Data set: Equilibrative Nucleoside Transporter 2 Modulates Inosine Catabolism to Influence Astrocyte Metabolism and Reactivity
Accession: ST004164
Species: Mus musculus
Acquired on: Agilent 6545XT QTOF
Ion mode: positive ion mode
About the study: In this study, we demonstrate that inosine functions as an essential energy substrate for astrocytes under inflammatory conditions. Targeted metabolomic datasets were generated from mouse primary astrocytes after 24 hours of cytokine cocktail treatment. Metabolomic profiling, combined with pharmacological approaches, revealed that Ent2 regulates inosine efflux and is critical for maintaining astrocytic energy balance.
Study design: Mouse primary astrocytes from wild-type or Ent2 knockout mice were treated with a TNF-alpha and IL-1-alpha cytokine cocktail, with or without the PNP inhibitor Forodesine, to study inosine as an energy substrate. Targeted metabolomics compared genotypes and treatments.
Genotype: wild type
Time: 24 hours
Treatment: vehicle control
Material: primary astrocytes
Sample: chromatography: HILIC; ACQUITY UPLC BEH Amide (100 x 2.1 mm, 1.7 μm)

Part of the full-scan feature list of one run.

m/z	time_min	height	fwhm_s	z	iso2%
119.073	1.89	1.6e3	3	-	-
200.047	1.90	2.7e4	2	1	21
105.090	2.08	2.6e3	14	-	-
177.043	2.09	5.8e3	14	-	-
179.040	2.09	5.7e3	15	-	-
88.064	2.09	3.1e3	15	-	-
287.044	2.09	2.1e3	15	-	-
285.046	2.10	3.2e3	15	-	-
338.049	2.10	2.3e3	16	-	-
340.046	2.10	1.9e3	16	-	-
232.043	2.10	1.8e3	15	-	-
52.087	2.10	1.7e3	15	-	-
141.067	2.11	1.6e3	14	-	-
283.049	2.11	1.8e3	15	-	-
150.022	2.11	1.8e3	3	-	-
183.996	2.12	1.6e3	6	-	-
112.051	2.13	1.9e3	6	-	-
137.045	2.14	6.8e3	13	-	-
136.062	2.15	1.8e3	15	-	-
181.999	2.15	1.7e3	5	-	-
149.023	2.15	2.0e3	8	-	-
144.065	2.19	2.1e3	5	-	-
217.064	2.20	1.4e5	4	1	2
186.022	2.20	2.2e4	4	1	3
114.037	2.20	1.5e4	4	1	3
99.055	2.20	7.6e3	5	1	-
185.038	2.20	4.4e3	5	-	-
160.042	2.20	3.6e3	4	-	-
199.053	2.20	3.1e3	4	1	-
98.060	2.20	1.9e3	6	-	-
105.000	2.20	1.7e3	5	-	-
155.081	2.20	1.6e3	6	-	-
140.016	2.20	1.5e3	5	-	-
203.048	2.20	6.9e4	5	1	3
100.021	2.20	2.5e4	5	1	4
201.087	2.20	1.9e4	4	1	-
146.027	2.20	1.3e4	5	1	4
172.006	2.20	8.1e3	5	1	5
185.074	2.20	6.0e3	7	1	-
58.995	2.20	2.8e3	4	-	-
223.068	2.20	1.8e3	4	-	-
230.131	2.21	1.1e4	6	1	3
225.030	2.21	5.7e3	4	1	-
187.089	2.21	1.8e3	7	-	-
126.001	2.21	1.7e3	5	-	-
273.174	2.22	7.1e4	6	1	2
120.081	2.22	3.2e4	6	1	-
103.054	2.22	2.9e3	6	-	-
187.071	2.23	4.0e3	7	-	-
232.154	2.23	3.4e3	9	1	-
166.086	2.24	3.6e3	6	-	-
77.038	2.24	1.8e3	8	-	-
110.035	2.25	1.6e3	9	-	-
334.052	2.25	2.9e4	5	1	6
135.030	2.25	3.3e3	9	-	-
159.091	2.26	3.2e3	7	1	-
356.033	2.26	2.9e3	4	1	-
188.070	2.27	8.3e3	7	1	-
152.057	2.28	3.8e4	9	-	-
271.085	2.28	7.7e3	4	1	4
110.071	2.28	2.5e3	7	-	-
182.055	2.29	4.1e3	4	1	-
174.038	2.32	2.9e3	10	-	-
357.133	2.34	2.3e3	9	1	-
379.114	2.35	2.1e3	9	-	-
83.060	2.35	1.7e3	45	-	-
260.069	2.35	1.1e4	4	1	-
282.051	2.35	2.9e3	4	-	-
116.016	2.36	7.5e3	5	1	-
116.106	2.36	3.3e3	42	-	-
133.043	2.36	3.2e3	4	-	-
300.040	2.36	3.0e3	4	-	-
84.974	2.36	1.8e3	4	-	-
103.086	2.36	1.7e3	15	-	-
262.085	2.37	4.0e4	4	1	3
284.067	2.37	3.9e4	4	1	3
244.075	2.37	2.9e4	4	-	-
214.017	2.37	2.3e4	4	1	3
130.050	2.37	1.5e4	5	1	-
231.043	2.37	1.3e4	4	1	-
245.059	2.37	1.3e4	4	-	-
227.048	2.37	8.9e3	4	1	-
84.045	2.37	8.5e3	5	-	-
147.076	2.37	3.9e3	4	-	-
117.065	2.37	3.1e3	5	-	-
185.038	2.37	2.1e3	5	-	-
170.026	2.37	1.6e3	4	-	-
58.065	2.39	1.8e3	42	-	-
112.051	2.40	8.4e3	10	-	-
220.118	2.40	4.6e3	4	1	-
138.091	2.40	3.0e3	46	-	-
242.099	2.40	2.3e3	4	-	-
187.107	2.40	2.1e3	4	-	-
127.086	2.40	2.0e3	4	-	-
139.097	2.41	2.7e3	8	-	-
81.045	2.41	2.0e3	7	-	-
500.136	2.43	3.8e3	4	1	9
282.119	2.45	3.1e3	5	1	-
189.033	2.45	2.9e3	3	-	-
128.953	2.45	1.6e3	8	-	-
335.105	2.45	4.0e3	3	1	-
150.077	2.45	2.3e3	6	1	-
125.107	2.46	1.9e3	45	-	-
146.165	2.47	7.5e3	18	-	-
187.071	2.48	5.3e3	4	-	-
129.138	2.49	1.0e4	17	1	-
203.222	2.49	8.5e3	15	-	-
122.081	2.49	4.4e3	11	-	-
112.112	2.49	3.8e3	18	1	-
98.096	2.50	3.7e3	31	-	-
141.138	2.50	3.5e3	19	1	-
139.123	2.50	1.7e3	44	-	-
86.096	2.50	6.1e4	7	1	-
200.094	2.50	6.2e3	18	-	-
134.060	2.50	3.6e3	6	-	-
97.065	2.50	2.0e3	43	-	-
69.070	2.50	1.9e3	8	-	-
183.002	2.50	1.5e3	4	-	-
216.042	2.51	1.6e5	4	1	21
170.037	2.51	1.4e5	4	1	25
199.016	2.51	4.3e4	3	1	22
157.004	2.51	2.2e4	4	1	24
342.123	2.51	1.5e4	2	1	-
135.068	2.51	8.9e3	4	1	-
132.102	2.51	7.2e3	8	1	-
181.004	2.51	4.7e3	5	-	-
153.010	2.51	4.4e3	5	1	28
260.006	2.51	3.6e3	5	-	-
129.010	2.51	2.3e3	4	-	-
125.015	2.51	1.6e3	4	-	-
84.081	2.52	2.1e4	21	-	-
215.223	2.53	2.2e4	14	-	-
227.223	2.53	1.1e4	39	1	-
204.043	2.53	5.0e3	3	1	-
101.017	2.53	3.1e3	3	-	-
86.060	2.54	4.2e3	4	-	-
198.086	2.54	3.6e3	2	-	-
127.122	2.54	3.3e3	20	-	-
133.031	2.54	3.0e3	6	-	-
138.066	2.54	2.6e3	12	-	-
56.049	2.54	2.3e3	8	-	-
104.053	2.54	1.9e3	8	-	-
150.058	2.54	1.8e3	9	-	-
93.011	2.55	9.7e3	10	-	-
158.165	2.55	8.4e3	32	-	-
171.076	2.55	4.1e3	2	-	-
158.117	2.55	3.0e3	10	1	-
99.081	2.55	2.1e3	43	-	-
330.059	2.55	4.4e4	2	1	-
85.028	2.55	6.6e3	10	1	5
305.025	2.55	4.1e3	3	-	-
374.022	2.55	2.9e3	3	-	-
116.016	2.55	2.7e3	3	-	-
97.076	2.55	1.9e3	45	-	-
159.064	2.55	1.6e3	10	-	-
136.063	2.55	1.5e3	3	-	-
336.068	2.56	6.2e4	3	1	5
358.049	2.56	1.6e4	3	1	6
203.048	2.56	8.9e3	3	-	-
221.059	2.56	6.8e3	3	1	-
227.186	2.56	2.8e3	16	1	-
216.226	2.56	1.9e3	3	-	-
218.139	2.57	6.8e4	9	1	1
89.108	2.57	4.3e3	35	-	-
59.060	2.57	1.6e3	5	-	-
217.028	2.57	1.6e3	2	-	-
139.050	2.58	2.1e4	2	1	-
121.040	2.58	3.4e3	2	-	-
93.044	2.58	1.7e3	2	-	-
95.060	2.59	2.0e3	2	-	-
239.106	2.60	1.1e5	2	1	2
261.087	2.60	1.3e4	2	-	-
141.065	2.60	5.7e3	2	-	-
277.061	2.60	4.1e3	2	-	-
130.050	2.60	2.1e3	3	-	-
104.071	2.61	2.2e3	23	-	-
123.081	2.61	1.7e3	43	-	-
144.102	2.63	1.7e3	11	-	-
186.087	2.65	3.1e3	3	-	-
111.091	2.67	4.4e3	45	1	-
204.116	2.68	2.2e4	3	1	4
156.048	2.68	5.2e3	3	-	-
187.090	2.69	5.8e3	3	1	-
173.074	2.69	4.6e3	3	1	-
170.129	2.69	3.7e3	3	-	-
260.069	2.69	2.7e3	4	-	-
89.042	2.69	2.5e3	3	-	-
146.118	2.69	1.5e3	10	-	-
118.087	2.70	7.9e5	10	1	-
90.091	2.73	5.3e3	5	-	-
273.174	2.74	1.1e4	3	1	-
523.046	2.75	1.9e3	7	-	-
136.075	2.75	4.1e3	7	-	-
251.036	2.75	2.3e3	6	-	-
130.050	2.76	4.3e3	4	-	-
165.054	2.76	2.7e3	7	1	-
84.045	2.76	1.8e3	5	-	-
216.170	2.77	3.4e3	2	-	-
182.081	2.77	2.3e3	7	-	-
211.069	2.77	2.1e3	4	-	-
74.096	2.78	3.3e3	2	-	-
129.102	2.78	2.3e3	6	-	-
123.044	2.78	1.6e3	7	-	-
103.086	2.79	1.9e3	8	-	-
138.055	2.80	3.7e3	6	-	-
262.164	2.81	1.0e4	6	1	-
276.137	2.81	2.2e3	5	1	-
99.092	2.81	1.7e3	3	-	-
155.117	2.82	4.6e4	2	1	-
172.144	2.82	2.3e4	2	1	-
72.081	2.82	6.5e3	12	1	-
224.128	2.82	4.1e3	45	-	-
127.086	2.82	3.1e3	2	-	-
129.138	2.83	6.4e3	7	1	-
215.223	2.84	1.5e4	8	1	-
229.154	2.84	2.6e3	6	-	-
112.112	2.84	2.3e3	6	-	-
85.028	2.85	5.5e3	2	-	-
146.165	2.85	5.5e3	7	-	-
203.222	2.85	4.4e3	5	-	-
170.128	2.85	4.0e3	2	-	-
59.060	2.85	2.4e3	3	-	-
241.154	2.85	2.1e3	3	1	-
204.123	2.85	4.4e4	2	1	-
169.985	2.85	5.0e3	20	-	-
60.081	2.88	6.3e3	5	-	-
88.076	2.88	4.1e3	5	-	-
104.108	2.89	7.7e6	5	1	-
148.114	2.92	1.2e4	8	-	-
147.118	2.92	2.4e3	8	-	-
136.075	2.95	2.0e3	5	-	-
204.123	2.97	6.9e4	4	1	1
85.028	2.97	7.8e3	5	1	-
72.081	2.98	8.6e3	22	-	-
118.086	2.98	5.0e3	21	1	-
203.223	3.00	1.7e4	8	-	-
141.065	3.00	1.6e3	4	-	-
227.186	3.00	3.6e3	7	1	-
239.106	3.01	1.0e4	4	1	3
277.061	3.01	2.2e3	4	-	-
261.087	3.02	4.2e3	3	1	-
523.046	3.04	3.2e3	5	-	-
398.031	3.05	1.8e3	6	-	-
126.022	3.05	1.4e5	4	1	2
251.036	3.05	9.3e3	3	1	7
773.074	3.05	5.4e3	4	1	20
108.012	3.06	3.5e3	6	-	-
501.064	3.06	3.3e3	3	-	-
626.078	3.06	2.0e3	3	-	-
148.004	3.07	6.5e3	8	-	-
143.117	3.10	2.4e3	5	-	-
114.091	3.10	2.1e3	6	-	-
186.160	3.10	1.6e3	5	-	-
200.175	3.10	7.9e3	5	1	7
169.985	3.10	4.2e3	4	-	-
157.134	3.10	4.1e3	6	1	-
137.071	3.14	1.3e5	7	1	-
94.065	3.15	4.2e3	9	-	-
92.050	3.15	1.9e3	6	-	-
82.998	3.15	1.8e3	12	-	-
98.975	3.15	1.3e4	12	-	-
70.065	3.15	3.5e3	11	-	-
138.091	3.15	2.7e3	22	-	-
124.025	3.16	1.7e3	12	-	-
117.074	3.17	3.2e3	9	-	-
112.112	3.18	8.2e3	22	-	-
172.145	3.19	8.6e3	6	1	-
155.117	3.20	7.0e3	6	1	-
130.050	3.20	5.2e3	5	-	-
84.045	3.20	2.1e3	5	-	-
194.101	3.20	1.8e3	7	-	-
227.223	3.21	1.5e4	22	1	-
115.123	3.21	2.3e3	13	-	-
176.092	3.22	4.8e3	7	-	-
290.128	3.23	8.4e3	7	1	4
128.953	3.23	2.2e3	9	-	-
97.076	3.23	1.5e3	22	-	-
98.096	3.24	5.0e3	22	1	-
139.123	3.24	2.0e3	22	-	-
111.091	3.25	3.3e3	22	-	-
81.045	3.25	2.2e3	4	-	-
116.071	3.25	7.9e4	9	-	-
158.165	3.25	1.5e4	12	1	-
86.060	3.25	1.6e3	11	-	-
89.108	3.26	7.2e3	13	-	-
84.081	3.27	3.8e4	14	1	-
146.165	3.27	2.3e4	13	1	-
257.196	3.27	6.1e3	3	1	-
141.138	3.27	5.7e3	22	-	-
127.123	3.27	5.5e3	21	1	-
215.223	3.28	5.4e4	22	1	-
129.139	3.28	2.4e4	14	-	-
224.128	3.28	6.0e3	15	-	-
160.901	3.29	3.8e3	3	-	-
314.786	3.30	3.9e3	2	-	-
370.752	3.30	2.0e3	2	-	-
330.817	3.31	1.8e3	2	-	-
412.763	3.31	1.7e3	2	-	-
176.875	3.32	1.3e5	3	1	14
94.930	3.32	1.8e4	3	-	-
96.928	3.32	2.0e3	4	-	-
526.771	3.32	1.7e3	2	-	-
568.782	3.33	7.2e3	3	1	44
372.828	3.33	5.0e3	4	-	-
470.805	3.33	3.9e3	4	-	-
290.882	3.33	3.1e3	4	-	-
192.906	3.33	1.6e3	4	-	-
666.758	3.34	7.7e3	4	1	53
486.836	3.34	1.6e3	4	-	-
764.735	3.35	6.2e3	4	1	66
1060.661	3.35	1.8e3	6	1	42
136.940	3.35	1.7e5	16	1	9
960.688	3.35	3.6e3	6	1	94
862.711	3.35	3.3e3	5	1	78
1058.664	3.35	1.6e3	7	-	-
1158.638	3.36	1.8e3	7	1	38
234.917	3.37	1.2e5	17	1	13
332.894	3.38	1.5e5	21	1	20
626.824	3.39	7.5e4	17	1	39
724.800	3.39	1.2e4	15	1	48
630.820	3.39	3.5e3	20	1	-
532.843	3.39	2.3e3	20	-	-
528.848	3.39	6.4e4	21	1	30
430.870	3.39	1.2e4	22	-	-
922.751	3.39	4.6e3	19	-	-
336.890	3.39	1.6e3	23	-	-
432.868	3.40	3.3e3	22	1	-
822.777	3.41	9.4e3	18	1	59
920.753	3.42	6.3e3	20	1	-
1018.729	3.42	3.1e3	21	1	80
806.802	3.75	2.1e3	6	1	-
708.825	3.77	2.0e3	6	-	-
610.850	3.78	6.8e3	5	1	32
512.873	3.79	6.4e3	5	-	-
414.896	3.79	4.9e3	5	-	-
514.871	3.79	2.0e3	5	-	-
316.919	3.79	2.0e4	4	1	13
594.876	3.79	4.4e3	2	-	-
790.828	3.79	1.9e3	3	-	-
692.852	3.79	1.8e3	3	-	-
218.942	3.80	1.2e4	2	1	12
496.899	3.80	6.2e3	2	-	-
480.925	3.80	5.4e3	2	-	-
578.901	3.80	5.3e3	2	-	-
398.922	3.80	2.9e3	2	-	-
676.878	3.80	2.0e3	1	-	-
300.945	3.81	1.5e4	2	-	-
464.952	3.81	6.4e3	2	-	-
546.953	3.81	5.6e3	2	-	-
562.928	3.81	4.8e3	2	-	-
628.956	3.81	2.8e3	2	-	-
382.948	3.81	2.1e3	2	-	-
808.935	3.81	2.0e3	1	-	-
710.959	3.82	2.7e3	2	-	-
956.967	3.82	1.7e3	1	-	-
1007.022	3.86	3.4e3	3	1	-
515.007	3.87	2.1e4	4	1	-
679.012	3.87	1.5e4	4	1	-
597.010	3.87	1.1e4	4	1	-
761.015	3.87	1.1e4	4	1	3
843.017	3.87	5.8e3	3	1	-
925.020	3.87	5.3e3	3	1	-
268.998	3.88	9.5e4	3	1	-
433.004	3.88	2.0e4	4	1	-
186.995	3.88	1.9e4	3	1	-
694.986	3.88	6.9e3	2	1	8
776.988	3.88	4.9e3	3	1	7
351.000	3.88	3.3e3	4	-	-
940.993	3.88	2.9e3	5	1	-
858.990	3.88	2.9e3	5	1	-
784.975	3.88	1.8e3	2	-	-
620.969	3.88	1.7e3	2	-	-
702.972	3.88	1.6e3	3	-	-
284.972	3.89	4.0e4	3	1	4
104.993	3.89	3.1e4	3	1	-
448.977	3.89	1.2e4	3	1	5
530.980	3.89	1.0e4	3	1	6
612.983	3.89	5.6e3	2	1	-
292.959	3.89	4.2e3	3	-	-
366.974	3.89	3.2e3	3	-	-
710.959	3.89	3.0e3	2	1	-
792.962	3.89	2.4e3	2	-	-
456.964	3.89	2.1e3	2	-	-
538.968	3.89	2.0e3	3	-	-
636.944	3.89	1.9e3	3	-	-
718.946	3.89	1.8e3	2	-	-
800.949	3.89	1.6e3	2	-	-
128.953	3.89	1.1e4	4	-	-
202.969	3.89	8.3e3	3	1	6
464.952	3.89	4.7e3	3	1	12
546.954	3.89	4.5e3	3	1	13
120.966	3.89	3.8e3	4	-	-
628.956	3.89	2.5e3	3	1	-
480.925	3.89	2.3e3	4	-	-
554.941	3.89	2.2e3	3	-	-
472.938	3.89	2.0e3	3	-	-
726.933	3.89	1.7e3	3	-	-
734.919	3.89	1.5e3	2	-	-
300.945	3.90	1.2e4	3	1	10
308.932	3.90	6.5e3	3	1	-
